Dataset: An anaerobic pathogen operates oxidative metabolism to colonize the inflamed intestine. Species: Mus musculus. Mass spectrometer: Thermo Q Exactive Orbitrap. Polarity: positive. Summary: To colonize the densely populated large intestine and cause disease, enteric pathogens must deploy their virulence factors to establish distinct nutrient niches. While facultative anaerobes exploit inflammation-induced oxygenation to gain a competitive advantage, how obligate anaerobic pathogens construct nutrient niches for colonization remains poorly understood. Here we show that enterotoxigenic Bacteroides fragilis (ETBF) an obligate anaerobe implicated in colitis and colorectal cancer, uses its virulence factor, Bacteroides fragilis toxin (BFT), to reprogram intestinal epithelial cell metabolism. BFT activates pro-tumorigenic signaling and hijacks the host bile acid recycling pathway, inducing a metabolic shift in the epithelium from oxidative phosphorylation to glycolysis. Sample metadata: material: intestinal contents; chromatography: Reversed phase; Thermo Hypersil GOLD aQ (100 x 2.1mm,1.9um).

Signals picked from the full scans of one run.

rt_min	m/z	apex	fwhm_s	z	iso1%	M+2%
1.06	391.1838	8.6e5	4	-	-	-
1.06	218.1249	8.2e5	2	-	-	-
1.06	280.1028	7.9e5	3	-	-	-
1.07	175.0715	4.0e6	3	-	-	-
1.07	264.1190	2.3e6	3	-	-	-
1.07	335.1560	1.3e6	4	-	-	-
1.07	445.2405	1.0e6	3	-	-	-
1.07	291.1739	9.1e5	2	-	-	-
1.07	306.0932	8.8e5	4	-	-	-
1.07	319.1248	8.3e5	4	-	-	-
1.07	184.0639	6.9e6	3	-	-	-
1.07	246.1085	6.2e6	4	1	14	-
1.07	173.0422	4.8e6	4	-	-	-
1.07	202.0711	4.1e6	3	-	-	-
1.07	369.1503	3.5e6	3	1	19	-
1.07	218.1136	3.0e6	3	-	-	-
1.07	244.0792	1.8e6	3	-	-	-
1.07	208.6527	1.6e6	3	-	-	-
1.07	192.0867	1.5e6	4	-	-	-
1.07	360.1500	1.5e6	4	-	-	-
1.07	197.0558	1.3e6	4	-	-	-
1.07	144.0656	1.3e6	3	-	-	-
1.07	323.1449	1.2e6	3	-	-	-
1.07	152.1051	1.1e6	3	-	-	-
1.07	201.0983	9.5e5	3	-	-	-
1.07	258.0973	9.3e5	4	-	-	-
1.07	293.1342	8.3e5	4	-	-	-
1.07	382.1818	8.3e5	2	-	-	-
1.08	171.0765	7.3e6	3	-	-	-
1.08	162.0762	5.8e6	3	-	-	-
1.08	191.1027	5.4e6	3	1	9	-
1.08	222.0973	5.1e6	4	-	-	-
1.08	123.0552	4.4e6	2	-	-	-
1.08	205.1184	4.3e6	4	1	18	-
1.08	220.0817	3.0e6	5	-	-	-
1.08	301.1506	2.5e6	6	-	-	-
1.08	249.0718	2.5e6	3	-	-	-
1.08	249.1082	2.4e6	3	-	-	-
1.08	310.1760	2.1e6	2	-	-	-
1.08	359.1561	2.1e6	3	-	-	-
1.08	172.0717	2.0e6	3	-	-	-
1.08	203.1027	1.9e6	4	-	-	-
1.08	375.2238	1.9e6	3	-	-	-
1.08	245.1133	1.9e6	6	-	-	-
1.08	186.0762	1.9e6	4	-	-	-
1.08	522.2031	1.5e6	4	-	-	-
1.08	145.1085	1.5e6	3	-	-	-
1.08	190.1187	1.4e6	3	-	-	-
1.08	292.1139	9.6e5	4	-	-	-
1.08	365.1555	8.6e5	3	-	-	-
1.08	462.2192	8.5e5	2	-	-	-
1.08	70.0652	3.3e6	3	-	-	-
1.08	198.0875	2.5e6	3	-	-	-
1.08	174.1126	2.2e6	3	-	-	-
1.08	239.1391	1.4e6	2	-	-	-
1.08	369.2132	1.3e6	3	-	-	-
1.08	364.0986	1.0e6	5	-	-	-
1.08	205.0901	9.9e5	3	-	-	-
1.08	286.1760	9.6e5	2	-	-	-
1.08	179.1104	9.4e5	2	-	-	-
1.08	216.1344	8.3e5	4	-	-	-
1.08	155.5918	8.2e5	2	-	-	-
1.08	143.0817	3.6e6	3	-	-	-
1.08	202.1187	2.4e6	3	-	-	-
1.08	272.1353	1.7e6	2	-	-	-
1.08	287.1237	1.0e6	3	-	-	-
1.08	272.6580	9.0e5	3	-	-	-
1.08	168.0868	8.9e5	3	-	-	-
1.08	329.1569	8.4e5	2	-	-	-
1.08	185.1104	8.2e5	3	-	-	-
1.08	274.1397	7.9e5	8	-	-	-
1.09	160.0969	7.1e6	4	1	9	-
1.09	219.0977	6.1e6	4	-	-	-
1.09	320.1452	5.4e6	4	-	-	-
1.09	313.1142	4.9e6	3	1	15	18
1.09	357.1517	3.6e6	2	-	-	-
1.09	263.0874	3.5e6	4	1	11	-
1.09	72.0808	3.0e6	2	-	-	-
1.09	191.0486	2.6e6	3	-	-	-
1.09	138.0551	2.1e6	3	-	-	-
1.09	306.1594	1.8e6	2	-	-	-
1.09	238.1550	1.5e6	2	-	-	-
1.09	173.0922	1.2e6	5	-	-	-
1.09	337.1605	1.1e6	2	-	-	-
1.09	330.1405	1.1e6	6	-	-	-
1.09	260.0878	1.1e6	5	-	-	-
1.09	294.1813	1.0e6	2	-	-	-
1.09	200.1031	1.0e6	4	-	-	-
1.09	204.0868	9.0e6	4	-	-	-
1.09	140.0707	8.2e6	2	1	11	-
1.09	190.1439	3.0e6	2	-	-	-
1.09	200.1395	1.5e6	3	-	-	-
1.09	346.0881	1.2e6	4	-	-	-
1.09	211.0715	1.1e6	3	-	-	-
1.09	191.0776	9.1e5	4	-	-	-
1.09	356.1816	8.7e5	3	-	-	-
1.10	238.0381	6.5e6	4	1	10	6
1.10	314.1095	6.5e6	3	1	14	9
1.10	216.0981	3.7e6	4	1	9	-
1.10	487.1784	3.0e6	2	1	16	-
1.10	212.1031	2.9e6	5	-	-	-
1.10	201.0871	2.2e6	3	-	-	-
1.10	260.1242	1.6e6	6	-	-	-
1.10	170.0813	1.5e6	2	-	-	-
1.10	140.0820	1.5e6	2	-	-	-
1.10	258.1449	1.4e6	3	-	-	-
1.10	288.1078	1.2e6	3	-	-	-
1.10	114.0914	4.9e6	2	-	-	-
1.10	205.0821	3.7e6	6	1	9	-
1.10	255.1452	2.6e6	2	-	-	-
1.10	175.1079	2.5e6	4	-	-	-
1.10	222.0544	1.4e6	3	-	-	-
1.10	334.1608	1.1e6	5	-	-	-
1.10	188.1213	1.1e6	2	-	-	-
1.10	215.1028	9.7e5	6	-	-	-
1.10	445.1679	9.4e5	2	-	-	-
1.10	351.1762	9.0e5	4	-	-	-
1.10	173.1161	8.8e5	3	-	-	-
1.10	229.1184	8.0e5	9	-	-	-
1.11	242.1136	3.6e6	6	-	-	-
1.11	339.1762	2.0e6	2	-	-	-
1.11	217.1184	1.9e6	3	-	-	-
1.11	116.1070	1.7e6	3	-	-	-
1.11	206.1654	1.4e6	2	-	-	-
1.11	242.1023	9.9e5	3	-	-	-
1.11	301.1431	8.2e5	2	-	-	-
1.11	176.1283	4.0e6	3	-	-	-
1.11	170.0925	2.4e6	2	1	21	-
1.11	342.1396	1.8e6	4	-	-	-
1.11	232.1293	1.2e6	3	-	-	-
1.11	263.1238	2.3e6	4	-	-	-
1.11	341.1820	1.6e6	3	-	-	-
1.11	404.2504	1.2e6	3	-	-	-
1.11	242.0958	1.2e6	4	-	-	-
1.11	278.1348	1.0e6	3	-	-	-
1.11	275.1349	1.0e6	4	-	-	-
1.12	383.2289	8.4e6	2	1	22	-
1.12	174.0763	4.4e6	5	1	9	-
1.12	241.1296	2.5e6	3	-	-	-
1.12	286.1398	2.3e6	5	1	14	-
1.12	187.6237	2.0e6	3	2	21	-
1.12	158.0926	1.7e6	3	2	27	-
1.12	374.2398	1.6e6	3	-	-	-
1.12	338.1822	1.5e6	3	-	-	-
1.12	204.1018	1.5e6	2	-	-	-
1.12	305.1455	1.2e6	7	-	-	-
1.12	202.6290	1.1e6	2	-	-	-
1.12	273.1557	1.1e6	3	-	-	-
1.12	223.0813	9.1e5	4	-	-	-
1.12	278.1235	8.2e5	5	-	-	-
1.12	192.1182	5.2e6	2	2	18	-
1.12	259.1038	3.0e6	4	1	12	-
1.12	184.0606	2.3e6	4	-	-	-
1.12	294.1183	2.3e6	4	1	15	-
1.12	136.0619	2.1e6	2	-	-	-
1.12	285.1082	2.1e6	2	-	-	-
1.12	204.0327	2.0e6	3	-	-	-
1.12	305.1344	1.7e6	9	-	-	-
1.12	172.1082	1.1e6	3	-	-	-
1.13	128.0706	8.5e6	3	1	7	-
1.13	184.0719	7.9e6	3	1	8	-
1.13	277.1031	2.6e6	7	1	13	-
1.13	252.1708	1.7e6	2	-	-	-
1.13	269.1608	1.4e6	3	-	-	-
1.13	125.0710	8.1e5	4	-	-	-
1.13	187.1079	3.8e6	2	1	8	-
1.13	81.0452	1.4e6	2	-	-	-
1.13	220.1181	8.2e5	7	-	-	-
1.13	231.1705	8.0e5	2	-	-	-
1.14	95.0607	3.3e6	2	-	-	-
1.14	296.0990	2.4e6	3	1	15	-
1.14	222.0874	1.5e6	2	-	-	-
1.14	455.1885	1.4e6	2	-	-	-
1.14	142.0631	1.4e6	2	-	-	-
1.14	312.0826	1.2e6	2	-	-	-
1.14	281.1245	9.0e5	1	-	-	-
1.14	168.0327	8.7e5	3	-	-	-
1.14	173.0559	8.4e5	3	-	-	-
1.14	307.1500	7.3e6	3	1	14	-
1.14	130.6022	6.9e6	4	-	-	-
1.14	332.1564	4.9e6	2	1	16	-
1.14	245.0770	4.4e6	3	1	12	-
1.14	246.1813	4.2e6	2	1	14	-
1.14	228.0979	3.6e6	3	1	9	-
1.14	206.1024	3.2e6	7	-	-	-
1.14	378.1143	1.5e6	4	-	-	-
1.14	217.1548	1.3e6	3	-	-	-
1.14	114.0550	1.1e6	3	-	-	-
1.14	368.1559	1.0e6	2	-	-	-
1.15	217.1297	6.5e6	2	1	8	-
1.15	147.1129	4.9e6	4	1	7	-
1.15	264.0714	3.5e6	4	1	10	-
1.15	173.1286	2.5e6	2	-	-	-
1.15	158.0813	1.4e6	8	-	-	-
1.15	333.1404	1.2e6	3	-	-	-
1.15	261.0870	1.2e6	2	-	-	-
1.15	131.1039	1.1e6	3	-	-	-
1.15	289.1506	8.7e5	3	-	-	-
1.15	277.1395	6.8e6	2	1	12	-
1.15	284.0990	2.8e6	2	-	-	-
1.15	348.1765	2.6e6	3	-	-	-
1.15	228.1456	1.7e6	2	-	-	-
1.15	105.0679	1.6e6	2	-	-	-
1.15	306.1296	1.3e6	6	-	-	-
1.15	121.0397	9.4e5	2	-	-	-
1.15	286.1509	8.2e5	2	-	-	-
1.15	288.2030	6.5e6	2	1	19	-
1.15	144.6053	5.6e6	2	-	-	-
1.15	255.1340	4.6e6	2	1	10	-
1.15	386.1657	3.3e6	4	1	18	-
1.15	246.1449	2.8e6	2	-	-	-
1.15	102.0915	2.3e6	4	-	-	-
1.15	166.1208	1.8e6	2	2	18	-
1.15	275.1237	1.8e6	4	-	-	-
1.15	331.1248	1.4e6	2	-	-	-
1.15	404.2140	1.1e6	2	-	-	-
1.15	373.1718	1.0e6	2	-	-	-
1.15	145.1069	8.5e5	2	-	-	-
1.16	186.0875	8.0e6	3	1	8	-
1.16	260.1606	6.2e6	2	1	10	-
1.16	264.1078	3.4e6	3	1	14	-
1.16	233.1133	3.2e6	4	-	-	-
1.16	385.1241	2.7e6	2	1	18	-
1.16	290.1346	2.7e6	4	-	-	-
1.16	86.0969	2.1e6	4	-	-	-
1.16	331.1612	1.8e6	4	-	-	-
1.16	201.6267	1.7e6	2	-	-	-
1.16	274.1033	1.7e6	5	-	-	-
1.16	274.1873	1.6e6	2	-	-	-
1.16	359.1924	1.5e6	2	1	26	-
1.16	345.1769	1.5e6	2	-	-	-
1.16	360.1765	1.4e6	2	-	-	-
1.16	342.1660	1.1e6	2	-	-	-
1.16	161.1304	8.2e5	2	-	-	-
1.16	181.1260	7.9e5	3	-	-	-
1.16	219.1341	5.9e6	2	1	11	-
1.16	145.1336	4.4e6	1	1	11	-
1.16	230.1136	3.0e6	2	-	-	-
1.16	356.1550	2.3e6	8	1	15	-
1.16	195.1235	1.8e6	2	-	-	-
1.16	224.1394	1.5e6	3	-	-	-
1.16	338.0746	1.4e6	2	-	-	-
1.16	320.1089	1.3e6	5	-	-	-
1.16	150.0551	1.2e6	9	-	-	-
1.16	347.1561	1.0e6	3	-	-	-
1.16	317.1092	8.9e5	6	-	-	-
1.17	173.0922	2.7e6	2	-	-	-
1.17	273.1193	1.6e6	2	-	-	-
1.17	128.0818	1.6e6	8	-	-	-
1.17	302.1346	1.5e6	3	1	15	-
1.17	186.1126	1.4e6	3	-	-	-
1.17	180.1000	1.3e6	2	-	-	-
1.17	318.1296	1.1e6	4	-	-	-
1.17	194.6316	1.1e6	4	-	-	-
1.17	261.1446	1.1e6	2	-	-	-
1.17	238.0922	9.8e5	3	-	-	-
1.17	204.1232	2.8e6	2	-	-	-
1.17	155.0816	1.1e6	2	-	-	-
1.18	130.0976	4.1e6	10	1	10	-
1.18	145.1337	3.9e6	2	1	12	-
1.18	125.1302	1.4e6	2	-	-	-
1.18	203.1392	1.8e6	5	-	-	-
1.18	88.1125	1.5e6	3	-	-	-
1.18	231.1341	1.1e6	2	-	-	-
1.18	280.1391	8.3e5	3	-	-	-
1.19	247.1289	5.0e6	3	1	10	-
1.19	218.1024	1.1e6	3	-	-	-
1.19	190.1075	3.2e6	6	-	-	-
1.19	233.0769	1.2e6	3	-	-	-
1.20	256.0927	2.5e6	2	1	10	-
1.20	215.1392	1.5e6	3	-	-	-
1.21	168.0656	2.9e6	10	-	-	-
1.21	188.0918	4.0e6	4	1	8	-
1.21	291.0822	1.5e6	3	-	-	-
1.22	124.0394	4.4e6	1	-	-	-
1.23	274.0921	8.9e5	6	-	-	-
1.23	254.1248	1.1e6	10	1	13	-
1.24	259.1289	4.6e6	3	1	12	-
1.24	230.1864	1.0e6	6	-	-	-
1.24	364.1362	9.1e5	4	-	-	-
1.25	176.0555	1.2e6	3	-	-	-
1.26	148.0605	1.8e6	6	-	-	-
1.26	208.0639	1.2e6	4	-	-	-
1.26	130.0864	6.3e6	1	-	-	-
1.26	256.1291	8.9e5	4	1	14	14
1.28	160.0605	6.9e6	3	1	6	2
1.28	153.0408	1.3e6	3	-	-	-
1.29	130.0863	6.9e6	2	-	-	-
1.29	231.0976	1.4e6	4	1	11	-
1.30	146.1177	3.4e6	3	1	8	-
1.30	289.1394	1.1e6	4	1	17	-
1.30	98.5123	9.2e5	12	-	-	-
1.30	119.0896	1.6e6	2	-	-	-
1.31	303.1187	3.9e6	4	1	14	-
1.32	126.1365	8.1e6	1	-	-	-
1.32	133.0319	2.8e6	3	1	6	5
1.32	105.0679	1.7e6	3	-	-	-
1.32	151.0618	9.5e5	3	-	-	-
1.32	152.0542	8.3e5	3	-	-	-
1.32	113.9637	8.4e5	12	-	-	-
1.33	126.1365	7.3e6	2	-	-	-
1.33	105.0680	2.3e6	3	-	-	-
1.34	113.0345	5.5e6	11	1	4	-
1.35	365.1392	1.1e6	3	-	-	-
1.35	192.6198	8.1e5	1	-	-	-
1.36	259.1038	8.3e5	3	-	-	-
1.37	173.1287	1.8e6	2	2	17	-
1.38	288.2031	7.9e6	3	1	13	-
1.38	264.1344	2.8e6	2	1	14	-
1.38	385.1241	2.6e6	2	1	17	-
1.38	233.0770	8.4e5	2	-	-	-
1.38	272.6581	8.3e5	4	-	-	-
1.38	102.0915	2.5e6	2	-	-	-
1.38	166.0726	2.1e6	2	-	-	-
1.39	144.6053	5.7e6	3	-	-	-
1.39	133.0319	3.9e6	1	-	-	-
1.39	175.1192	3.8e6	3	-	-	-
1.39	180.1001	2.8e6	2	-	-	-
1.39	273.0843	2.6e6	2	-	-	-
1.39	294.6895	2.5e6	2	2	32	-
1.39	138.0430	1.8e6	2	-	-	-
1.39	204.1232	1.7e6	2	-	-	-
1.39	290.1347	1.5e6	3	-	-	-
1.39	88.1125	1.4e6	2	-	-	-
1.39	171.1494	1.3e6	2	-	-	-
1.40	194.6316	8.2e6	2	2	17	-
1.40	195.1236	7.0e6	2	2	21	-
1.40	288.6587	4.7e6	2	2	27	-
1.40	153.0660	4.2e6	2	-	-	-
1.40	201.6268	3.6e6	2	2	18	-
1.40	190.1075	3.0e6	2	-	-	-
1.40	203.1393	2.8e6	2	-	-	-
1.40	126.0914	2.2e6	2	-	-	-
1.40	86.0969	2.2e6	3	-	-	-
1.40	345.1769	2.1e6	3	-	-	-
1.40	331.1612	2.1e6	3	-	-	-
1.40	359.1925	2.1e6	3	-	-	-
1.40	286.1398	1.9e6	2	-	-	-
1.40	243.1454	1.8e6	2	-	-	-
1.40	244.1294	1.7e6	2	-	-	-
1.40	196.7956	1.7e6	2	3	26	-
1.40	102.1279	1.7e6	2	-	-	-
1.40	338.0747	1.6e6	2	-	-	-
1.40	218.1500	1.5e6	2	-	-	-
1.40	190.1187	1.3e6	2	-	-	-
1.40	192.0882	1.3e6	2	-	-	-
1.40	210.0625	1.2e6	2	-	-	-
1.40	216.6265	1.1e6	2	-	-	-
1.40	297.1446	1.1e6	2	-	-	-
1.40	294.1184	1.1e6	2	-	-	-
1.40	171.1130	1.1e6	2	-	-	-
1.40	252.1449	1.1e6	2	-	-	-
1.40	276.1555	1.0e6	2	-	-	-
1.40	274.1580	1.0e6	2	-	-	-
1.40	209.6369	1.0e6	2	-	-	-
1.40	198.0763	9.3e5	2	-	-	-
1.40	260.1243	9.0e5	3	-	-	-
1.40	218.1023	9.0e5	2	-	-	-
1.40	180.1239	8.9e5	2	-	-	-
1.40	370.1972	8.8e5	2	-	-	-
1.40	259.1401	8.6e5	2	-	-	-
1.40	199.1079	8.4e5	2	-	-	-
1.40	202.6108	8.2e5	2	-	-	-
1.40	312.1555	8.0e5	2	-	-	-
1.40	226.0712	7.9e5	3	-	-	-
1.40	247.1290	8.2e6	2	1	13	-
1.40	159.1130	8.1e6	2	2	15	-
1.40	174.1183	7.2e6	2	2	15	-
1.40	160.0606	7.2e6	2	-	-	-
1.40	188.0919	5.9e6	2	1	7	-
1.40	301.1507	5.5e6	2	1	13	-
1.40	347.2290	5.4e6	2	1	15	-
1.40	317.2184	5.3e6	2	1	16	-
1.40	246.1272	5.0e6	2	2	24	-
1.40	143.1181	4.7e6	2	-	-	-
1.40	362.0860	4.4e6	2	1	13	-
1.40	254.0885	4.4e6	2	-	-	-
1.40	296.0990	4.0e6	2	-	-	-
1.40	374.2398	4.0e6	2	1	14	-
1.40	286.0969	3.8e6	2	-	-	-
1.40	187.6238	3.8e6	2	2	15	-
1.40	302.1347	3.5e6	2	-	-	-
1.40	187.1079	3.4e6	2	-	-	-
1.40	215.1393	3.3e6	3	1	16	-
1.40	388.2554	3.3e6	2	1	17	-
1.40	260.1970	3.3e6	3	1	14	-
1.40	175.1079	3.1e6	2	-	-	-
1.40	256.1293	2.5e6	2	-	-	-
1.40	147.1130	2.4e6	2	-	-	-
1.40	155.0817	2.3e6	2	-	-	-
1.40	172.1193	2.3e6	2	-	-	-
1.40	322.0799	2.2e6	2	-	-	-
1.40	202.1188	2.1e6	2	2	19	-
1.40	273.1194	2.0e6	2	-	-	-
1.40	364.1978	2.0e6	2	-	-	-
1.40	331.1248	1.8e6	2	-	-	-
1.40	188.1157	1.8e6	2	-	-	-
1.40	240.0980	1.8e6	2	-	-	-
1.40	154.0976	1.6e6	2	-	-	-
1.40	361.1717	1.6e6	2	-	-	-
